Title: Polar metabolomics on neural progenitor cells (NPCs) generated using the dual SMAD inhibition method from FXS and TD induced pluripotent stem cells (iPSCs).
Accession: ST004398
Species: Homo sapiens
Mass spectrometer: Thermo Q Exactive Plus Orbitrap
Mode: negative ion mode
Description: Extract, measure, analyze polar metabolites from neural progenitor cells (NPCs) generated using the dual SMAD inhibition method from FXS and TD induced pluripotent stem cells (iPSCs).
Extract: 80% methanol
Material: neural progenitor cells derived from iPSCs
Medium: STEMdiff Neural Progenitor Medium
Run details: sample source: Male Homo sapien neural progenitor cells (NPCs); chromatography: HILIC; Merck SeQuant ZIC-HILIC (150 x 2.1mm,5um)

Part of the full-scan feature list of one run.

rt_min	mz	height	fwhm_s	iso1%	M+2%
7.86	149.035	2.0e5	17	-	-
7.86	192.077	2.0e5	8	-	-
7.86	234.099	1.9e5	9	-	-
7.86	95.060	1.9e5	14	-	-
7.86	172.070	1.9e5	16	-	-
7.86	215.068	1.9e5	7	-	-
7.86	182.046	1.9e5	8	-	-
7.86	220.083	1.9e5	8	-	-
7.86	331.555	1.9e5	10	-	-
7.86	106.036	1.9e5	8	-	-
7.86	292.067	1.8e5	6	-	-
7.86	189.041	1.8e5	10	-	-
7.86	197.082	1.7e5	10	-	-
7.86	135.038	1.7e5	11	-	-
7.86	271.095	1.7e5	4	-	-
7.86	264.100	1.6e5	4	-	-
7.86	126.018	1.6e5	30	-	-
7.86	212.057	1.5e5	7	-	-
7.86	258.099	1.5e5	7	-	-
7.86	221.067	1.5e5	7	-	-
7.86	270.111	1.4e5	6	-	-
7.86	141.066	1.4e5	14	-	-
7.86	233.104	1.4e5	6	-	-
7.86	235.083	1.4e5	4	-	-
7.86	125.071	1.4e5	6	-	-
7.86	238.084	1.3e5	6	-	-
7.86	112.003	1.3e5	10	-	-
7.86	199.097	1.3e5	10	-	-
7.86	153.041	1.3e5	6	-	-
7.86	285.111	1.3e5	13	-	-
7.87	225.089	5.1e5	13	-	-
7.87	310.078	2.9e5	10	-	-
7.88	298.114	8.4e5	11	14	-
7.88	152.045	6.5e5	8	-	-
7.88	353.090	5.8e5	9	13	4
7.88	193.072	3.6e5	16	-	-
7.88	162.077	3.6e5	10	-	-
7.88	76.003	3.4e5	10	-	-
7.88	271.102	3.2e5	8	9	-
7.88	190.061	2.6e5	8	-	-
7.88	96.976	2.6e5	30	-	-
7.88	207.088	2.1e5	10	-	-
7.88	211.083	1.9e5	13	-	-
7.88	282.111	1.8e5	14	-	-
7.88	249.109	1.7e5	9	-	-
7.88	206.068	1.7e5	10	-	-
7.88	180.040	1.5e5	6	-	-
7.88	85.003	1.5e5	6	-	-
7.88	352.093	1.4e5	11	-	-
7.88	126.055	1.3e5	20	-	-
7.91	112.050	4.1e5	34	-	-
7.93	171.005	1.2e6	11	-	-
7.93	188.020	9.2e5	11	-	-
7.93	283.114	7.0e5	8	12	-
7.93	387.165	3.8e5	8	13	-
7.93	190.017	3.0e5	11	-	-
7.93	292.073	2.9e5	10	-	-
7.93	197.021	2.2e5	11	-	-
7.93	182.963	1.7e5	11	-	-
7.93	224.065	1.6e5	11	-	-
7.93	341.072	1.4e5	10	-	-
7.93	323.079	1.4e5	24	-	-
7.93	294.069	1.4e5	11	-	-
7.93	166.038	1.4e5	6	-	-
7.96	310.126	6.3e5	11	9	-
7.96	254.015	4.2e5	20	-	-
7.96	139.983	3.2e5	13	-	-
7.96	256.095	3.0e5	10	-	-
7.96	107.049	3.0e5	40	-	-
7.96	318.096	6.5e5	10	9	-
7.98	366.109	1.3e6	14	-	-
7.98	154.061	1.1e6	16	-	-
7.98	76.969	1.0e6	34	-	-
7.98	242.080	4.4e5	11	-	-
7.98	89.042	3.7e5	11	-	-
7.98	378.085	2.4e5	19	-	-
7.98	212.065	2.0e5	13	-	-
7.98	394.079	2.0e5	20	-	-
7.98	135.970	1.4e5	13	-	-
7.98	396.095	2.6e5	17	-	-
8.00	127.050	1.1e6	8	-	-
8.00	282.065	1.7e5	15	-	-
8.00	125.023	1.5e5	18	-	-
8.00	215.021	1.4e5	7	-	-
8.00	353.073	1.3e5	13	-	-
8.01	359.120	1.3e5	10	-	-
8.03	378.072	4.3e5	20	-	-
8.03	547.169	3.5e5	8	24	8
8.03	159.048	1.8e5	10	-	-
8.03	369.110	1.4e5	14	-	-
8.03	364.106	5.6e5	7	14	-
8.03	445.083	2.3e5	13	-	-
8.03	495.164	1.7e5	7	21	-
8.03	363.109	1.3e5	9	-	-
8.05	179.055	1.0e6	18	-	-
8.05	119.034	4.3e5	35	-	-
8.05	143.034	3.4e5	34	-	-
8.05	156.065	2.2e5	17	-	-
8.05	170.996	1.7e5	17	-	-
8.05	397.079	4.2e5	14	14	-
8.05	294.029	1.5e5	10	-	-
8.07	75.007	8.3e5	21	-	-
8.07	187.071	5.4e5	10	-	-
8.07	134.864	4.5e5	18	-	-
8.07	100.003	1.4e5	11	-	-
8.07	239.064	1.4e5	6	-	-
8.07	319.027	1.3e5	7	-	-
8.10	132.867	8.1e5	18	-	-
8.10	90.008	7.1e5	11	-	-
8.10	242.991	5.3e5	10	-	-
8.10	203.020	5.0e5	8	-	-
8.10	164.045	4.6e5	6	-	-
8.10	288.076	3.4e5	6	-	-
8.10	94.003	3.2e5	7	-	-
8.10	200.056	3.1e5	11	-	-
8.10	136.862	2.5e5	13	-	-
8.10	132.019	2.4e5	6	-	-
8.10	116.006	1.9e5	6	-	-
8.10	244.988	1.9e5	7	-	-
8.10	162.030	1.8e5	8	-	-
8.10	205.017	1.6e5	6	-	-
8.10	185.111	1.5e5	18	-	-
8.10	231.098	3.4e5	11	-	-
8.10	395.063	1.4e5	10	-	-
8.12	362.078	1.0e6	7	-	-
8.12	319.078	9.5e5	7	18	-
8.12	337.089	6.8e5	6	11	-
8.12	276.063	4.9e5	6	7	-
8.12	352.088	3.0e5	6	-	-
8.12	100.984	2.1e5	30	-	-
8.12	360.074	1.6e5	10	-	-
8.12	483.147	1.6e5	8	17	-
8.12	459.170	1.5e5	8	-	-
8.14	313.113	9.9e5	7	11	-
8.14	356.976	3.9e5	7	16	-
8.14	374.053	3.7e5	13	18	-
8.14	270.065	3.6e5	10	-	-
8.14	165.018	2.7e5	11	-	-
8.14	390.048	2.2e5	13	-	-
8.14	336.105	1.4e5	10	-	-
8.15	257.078	1.8e5	14	-	-
8.17	175.013	1.2e6	14	-	-
8.17	167.043	8.7e5	23	-	-
8.17	71.012	8.7e5	4	-	-
8.17	145.056	5.1e5	11	-	-
8.17	174.949	4.9e5	6	-	-
8.17	376.041	4.7e5	13	-	-
8.17	134.046	2.2e5	17	-	-
8.17	319.048	2.1e5	10	-	-
8.17	392.064	2.1e5	10	-	-
8.17	161.008	1.9e5	27	-	-
8.17	74.992	1.9e5	25	-	-
8.17	306.027	1.8e5	6	-	-
8.17	367.051	1.2e6	26	16	6
8.17	236.023	2.2e5	7	-	-
8.17	489.133	1.4e5	11	-	-
8.19	108.011	1.1e6	14	-	-
8.19	174.999	1.1e6	7	-	-
8.19	125.034	9.6e5	20	-	-
8.19	343.076	7.8e5	16	-	-
8.19	175.010	7.2e5	15	-	-
8.19	357.027	5.0e5	15	-	-
8.19	212.093	4.7e5	6	-	-
8.19	200.093	4.7e5	10	-	-
8.19	101.071	4.1e5	13	-	-
8.19	255.100	4.0e5	3	-	-
8.19	860.115	2.9e5	7	-	-
8.19	223.073	2.4e5	3	-	-
8.19	253.084	2.3e5	4	-	-
8.19	227.068	2.0e5	6	-	-
8.19	215.093	1.9e5	10	-	-
8.19	97.003	1.9e5	4	-	-
8.19	241.011	1.8e5	11	-	-
8.19	99.055	1.7e5	10	-	-
8.19	226.109	1.7e5	4	-	-
8.19	268.095	1.4e5	6	-	-
8.19	286.105	1.4e5	4	-	-
8.19	229.072	1.3e5	4	-	-
8.21	175.045	9.4e5	6	-	-
8.21	130.086	8.5e5	115	-	-
8.21	146.058	8.4e5	11	-	-
8.21	214.035	5.9e5	10	-	-
8.21	80.964	5.6e5	61	-	-
8.21	123.901	5.6e5	13	-	-
8.21	84.044	2.6e5	6	-	-
8.21	356.031	1.4e5	14	-	-
8.21	446.097	1.4e5	10	-	-
8.21	373.057	1.3e5	10	-	-
8.24	71.012	9.7e5	10	-	-
8.24	116.006	7.5e5	13	-	-
8.24	176.154	6.1e5	11	-	-
8.24	88.011	4.3e5	10	-	-
8.24	200.024	2.6e5	13	-	-
8.24	236.077	2.4e5	24	-	-
8.24	97.107	2.3e5	8	-	-
8.24	278.002	2.3e5	20	-	-
8.24	436.024	2.1e5	14	-	-
8.24	302.099	1.6e5	4	-	-
8.24	533.059	1.6e5	7	-	-
8.24	125.899	1.6e5	11	-	-
